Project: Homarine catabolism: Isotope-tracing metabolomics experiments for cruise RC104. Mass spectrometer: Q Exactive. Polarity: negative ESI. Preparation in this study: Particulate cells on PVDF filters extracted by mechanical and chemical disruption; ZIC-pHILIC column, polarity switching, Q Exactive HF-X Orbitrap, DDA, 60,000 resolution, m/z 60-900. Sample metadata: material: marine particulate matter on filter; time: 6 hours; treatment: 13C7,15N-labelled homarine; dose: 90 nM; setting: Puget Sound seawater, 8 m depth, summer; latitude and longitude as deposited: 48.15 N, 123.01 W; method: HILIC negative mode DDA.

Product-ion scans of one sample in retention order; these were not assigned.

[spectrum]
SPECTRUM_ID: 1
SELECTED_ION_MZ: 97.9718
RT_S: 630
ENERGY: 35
Product m/z  RelativeIntensity (%)
60.921  60
70.028  96
79.042  63
92.087  71
97.971  100

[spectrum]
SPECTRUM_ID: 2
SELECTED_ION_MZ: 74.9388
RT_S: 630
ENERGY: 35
Product m/z  RelativeIntensity (%)
59.966  25
72.992  69
74.939  100

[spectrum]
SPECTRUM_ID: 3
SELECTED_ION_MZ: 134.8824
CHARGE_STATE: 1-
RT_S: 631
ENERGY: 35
Product m/z  RelativeIntensity (%)
75.007  3
134.882  100

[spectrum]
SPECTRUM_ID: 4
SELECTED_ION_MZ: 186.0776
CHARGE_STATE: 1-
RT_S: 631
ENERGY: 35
Product m/z  RelativeIntensity (%)
61.987  60
80.916  36
104.024  12
110.925  10
111.900  5
121.051  25
125.096  9
128.891  100
132.056  6
142.996  6
144.056  9
186.078  8

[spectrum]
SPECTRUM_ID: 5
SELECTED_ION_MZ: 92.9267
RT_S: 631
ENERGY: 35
Product m/z  RelativeIntensity (%)
65.013  2
65.039  1
73.010  2
74.989  1
75.879  2
92.927  100

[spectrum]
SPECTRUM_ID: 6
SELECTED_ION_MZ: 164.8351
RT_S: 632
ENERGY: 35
Product m/z  RelativeIntensity (%)
61.987  2
75.007  1
82.040  1
121.028  9
149.008  1
164.835  100

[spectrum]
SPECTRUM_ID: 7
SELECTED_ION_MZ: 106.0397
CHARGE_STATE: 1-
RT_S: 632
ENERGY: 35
Product m/z  RelativeIntensity (%)
59.995  3
63.929  1
64.018  9
65.013  17
67.101  1
69.909  1
72.999  1
73.044  1
106.040  100

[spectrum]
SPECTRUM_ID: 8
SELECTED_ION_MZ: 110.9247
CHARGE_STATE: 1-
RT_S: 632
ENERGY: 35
Product m/z  RelativeIntensity (%)
65.916  1
103.882  1
110.925  100

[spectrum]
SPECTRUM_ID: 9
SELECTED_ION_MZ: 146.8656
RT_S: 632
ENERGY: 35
Product m/z  RelativeIntensity (%)
60.946  1
64.973  1
105.044  1
146.866  100

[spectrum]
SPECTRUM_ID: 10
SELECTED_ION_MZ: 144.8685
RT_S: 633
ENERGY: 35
Product m/z  RelativeIntensity (%)
72.942  3
74.939  1
83.049  3
101.059  3
118.040  3
144.869  100

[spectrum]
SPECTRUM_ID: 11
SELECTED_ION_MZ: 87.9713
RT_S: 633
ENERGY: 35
Product m/z  RelativeIntensity (%)
60.126  100
61.519  80
78.082  93
81.591  85

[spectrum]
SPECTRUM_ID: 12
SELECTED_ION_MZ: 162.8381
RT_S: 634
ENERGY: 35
Product m/z  RelativeIntensity (%)
82.040  1
119.049  1
121.051  1
136.050  1
162.838  100

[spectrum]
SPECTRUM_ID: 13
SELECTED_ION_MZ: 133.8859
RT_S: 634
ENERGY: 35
Product m/z  RelativeIntensity (%)
64.048  1
65.013  1
92.013  1
133.886  100

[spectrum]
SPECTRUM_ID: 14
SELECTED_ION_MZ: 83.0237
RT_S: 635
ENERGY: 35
Product m/z  RelativeIntensity (%)
66.985  1
83.024  100

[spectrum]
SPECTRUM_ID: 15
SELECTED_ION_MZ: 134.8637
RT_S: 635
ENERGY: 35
Product m/z  RelativeIntensity (%)
75.007  4
99.925  1
134.864  100

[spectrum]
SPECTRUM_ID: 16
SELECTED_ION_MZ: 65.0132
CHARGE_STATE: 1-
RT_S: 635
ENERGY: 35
Product m/z  RelativeIntensity (%)
54.041  2
65.013  100

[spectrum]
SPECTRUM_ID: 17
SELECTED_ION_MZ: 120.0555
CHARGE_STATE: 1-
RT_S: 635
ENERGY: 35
Product m/z  RelativeIntensity (%)
57.032  4
61.987  22
65.013  4
79.051  5
94.888  5
120.056  100

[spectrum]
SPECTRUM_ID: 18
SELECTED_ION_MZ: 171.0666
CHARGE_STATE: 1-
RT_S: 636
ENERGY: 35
Product m/z  RelativeIntensity (%)
61.987  4
65.013  11
72.942  8
89.013  5
96.959  6
105.045  5
110.925  10
112.922  31
127.075  11
129.045  4
130.040  6
134.864  100
136.862  100
144.056  14
153.996  8
171.066  37

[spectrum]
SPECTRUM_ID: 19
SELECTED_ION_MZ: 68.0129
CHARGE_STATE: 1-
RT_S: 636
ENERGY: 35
Product m/z  RelativeIntensity (%)
50.002  37
57.610  2
58.906  2
65.997  7
68.013  100

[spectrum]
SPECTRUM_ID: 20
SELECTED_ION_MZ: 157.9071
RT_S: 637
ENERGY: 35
Product m/z  RelativeIntensity (%)
61.987  100
157.907  70

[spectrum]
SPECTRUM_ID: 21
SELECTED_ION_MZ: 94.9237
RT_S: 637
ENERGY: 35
Product m/z  RelativeIntensity (%)
76.969  100
94.924  15

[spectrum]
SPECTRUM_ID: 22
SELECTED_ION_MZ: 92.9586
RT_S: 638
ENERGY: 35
Product m/z  RelativeIntensity (%)
53.966  8
65.013  35
65.997  11
73.007  11
73.010  16
92.959  100

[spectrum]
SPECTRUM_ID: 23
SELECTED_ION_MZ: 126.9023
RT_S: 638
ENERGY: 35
Product m/z  RelativeIntensity (%)
66.192  3
67.392  3
70.297  3
72.327  3
75.603  3
88.576  3
114.576  3
122.185  3
123.650  3
126.902  100

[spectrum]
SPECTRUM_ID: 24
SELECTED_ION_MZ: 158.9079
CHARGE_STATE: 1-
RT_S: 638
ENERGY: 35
Product m/z  RelativeIntensity (%)
61.987  100

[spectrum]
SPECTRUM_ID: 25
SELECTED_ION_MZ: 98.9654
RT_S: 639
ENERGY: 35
Product m/z  RelativeIntensity (%)
52.475  71
52.647  71
52.961  65
58.866  81
70.414  69
73.508  72
76.264  86
80.369  100
80.509  72

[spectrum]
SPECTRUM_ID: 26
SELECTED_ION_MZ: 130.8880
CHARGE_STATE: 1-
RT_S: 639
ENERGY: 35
Product m/z  RelativeIntensity (%)
130.888  100
131.035  1

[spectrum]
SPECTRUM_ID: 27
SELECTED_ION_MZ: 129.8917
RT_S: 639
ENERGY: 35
Product m/z  RelativeIntensity (%)
65.013  2
89.013  1
129.892  100

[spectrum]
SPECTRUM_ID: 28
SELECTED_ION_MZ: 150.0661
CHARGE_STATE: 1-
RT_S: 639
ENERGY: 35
Product m/z  RelativeIntensity (%)
67.029  85
81.045  40
92.927  100
92.959  29
108.055  49
109.040  54
123.019  26
150.066  58

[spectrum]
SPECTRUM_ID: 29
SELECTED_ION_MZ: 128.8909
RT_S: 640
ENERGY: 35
Product m/z  RelativeIntensity (%)
128.891  100

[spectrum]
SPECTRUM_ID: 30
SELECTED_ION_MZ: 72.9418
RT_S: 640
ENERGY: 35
Product m/z  RelativeIntensity (%)
51.957  6
64.996  6
69.984  6
72.942  100

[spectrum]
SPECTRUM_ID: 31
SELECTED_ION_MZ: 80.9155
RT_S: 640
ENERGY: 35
Product m/z  RelativeIntensity (%)
80.916  100
80.964  2
81.045  1

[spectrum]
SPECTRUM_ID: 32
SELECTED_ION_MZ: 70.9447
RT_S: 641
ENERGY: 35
Product m/z  RelativeIntensity (%)
51.421  6
51.548  7
55.047  8
64.092  9
64.128  7
64.197  8
64.227  7
66.940  7
68.282  8
68.430  7
70.945  100

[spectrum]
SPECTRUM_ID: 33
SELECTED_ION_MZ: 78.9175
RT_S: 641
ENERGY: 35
Product m/z  RelativeIntensity (%)
78.918  100

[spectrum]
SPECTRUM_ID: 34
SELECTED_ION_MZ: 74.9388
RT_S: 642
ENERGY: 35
Product m/z  RelativeIntensity (%)
59.966  16
72.043  13
72.090  16
72.992  45
74.939  100

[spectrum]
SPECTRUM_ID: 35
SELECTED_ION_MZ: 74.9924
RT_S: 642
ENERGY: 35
Product m/z  RelativeIntensity (%)
59.966  1
72.992  2
74.993  100

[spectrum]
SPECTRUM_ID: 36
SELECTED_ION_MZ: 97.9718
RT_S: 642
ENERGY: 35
Product m/z  RelativeIntensity (%)
61.987  94
70.029  97
72.086  56
97.971  100

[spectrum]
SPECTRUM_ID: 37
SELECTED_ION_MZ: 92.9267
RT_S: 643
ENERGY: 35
Product m/z  RelativeIntensity (%)
65.013  5
65.997  2
71.887  1
73.010  2
87.060  1
92.927  100

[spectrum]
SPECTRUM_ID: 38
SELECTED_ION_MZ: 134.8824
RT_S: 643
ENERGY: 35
Product m/z  RelativeIntensity (%)
72.992  1
75.007  6
134.882  100

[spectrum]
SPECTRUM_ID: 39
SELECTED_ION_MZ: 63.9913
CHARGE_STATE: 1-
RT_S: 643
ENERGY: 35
Product m/z  RelativeIntensity (%)
63.961  1
63.991  100

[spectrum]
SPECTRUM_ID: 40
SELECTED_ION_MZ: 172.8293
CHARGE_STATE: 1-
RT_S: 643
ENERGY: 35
Product m/z  RelativeIntensity (%)
65.013  5
69.094  2
78.918  11
83.049  6
85.065  4
91.029  4
111.044  8
111.080  60
112.922  9
114.919  8
119.024  3
127.112  3
129.055  10
129.091  11
132.056  10
136.862  10
146.071  4
154.946  19
154.959  5
155.034  4
172.830  100

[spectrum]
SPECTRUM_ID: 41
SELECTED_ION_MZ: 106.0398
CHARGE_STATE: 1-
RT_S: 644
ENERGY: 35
Product m/z  RelativeIntensity (%)
59.995  1
64.018  12
65.013  14
79.029  1
106.040  100

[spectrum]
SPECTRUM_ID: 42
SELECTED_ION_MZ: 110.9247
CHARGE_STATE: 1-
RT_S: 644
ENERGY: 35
Product m/z  RelativeIntensity (%)
66.940  1
72.934  1
75.951  1
110.925  100

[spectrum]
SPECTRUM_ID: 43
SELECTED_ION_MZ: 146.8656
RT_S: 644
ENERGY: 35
Product m/z  RelativeIntensity (%)
146.866  100
147.019  1
147.056  1
147.066  1

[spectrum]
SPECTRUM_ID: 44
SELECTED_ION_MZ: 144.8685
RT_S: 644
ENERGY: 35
Product m/z  RelativeIntensity (%)
72.942  2
74.939  1
83.049  2
101.060  3
118.040  5
144.869  100

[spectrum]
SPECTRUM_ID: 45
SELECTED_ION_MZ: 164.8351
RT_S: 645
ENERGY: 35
Product m/z  RelativeIntensity (%)
61.987  1
75.007  1
82.040  2
120.084  1
121.028  16
147.067  2
149.009  2
164.835  100

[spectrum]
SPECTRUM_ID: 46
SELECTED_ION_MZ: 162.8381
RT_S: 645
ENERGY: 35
Product m/z  RelativeIntensity (%)
119.049  1
121.051  1
136.051  1
162.838  100

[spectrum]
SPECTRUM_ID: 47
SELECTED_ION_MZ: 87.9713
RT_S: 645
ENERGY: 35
Product m/z  RelativeIntensity (%)
56.056  100
61.032  96

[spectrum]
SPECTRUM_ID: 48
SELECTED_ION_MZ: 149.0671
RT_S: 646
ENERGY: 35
Product m/z  RelativeIntensity (%)
56.015  52
59.013  93
106.040  100
121.051  59
132.033  58
149.067  84

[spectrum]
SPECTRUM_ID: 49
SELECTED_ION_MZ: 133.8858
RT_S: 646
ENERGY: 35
Product m/z  RelativeIntensity (%)
53.046  1
65.013  2
65.997  1
91.029  1
95.073  1
100.920  1
107.024  2
133.886  100

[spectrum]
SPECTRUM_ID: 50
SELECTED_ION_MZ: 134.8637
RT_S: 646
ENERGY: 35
Product m/z  RelativeIntensity (%)
72.992  1
75.007  4
99.925  1
134.864  100

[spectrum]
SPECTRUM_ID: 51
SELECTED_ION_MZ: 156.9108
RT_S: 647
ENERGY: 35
Product m/z  RelativeIntensity (%)
61.987  100
93.013  5
93.053  8
113.020  34
130.040  5
156.911  39
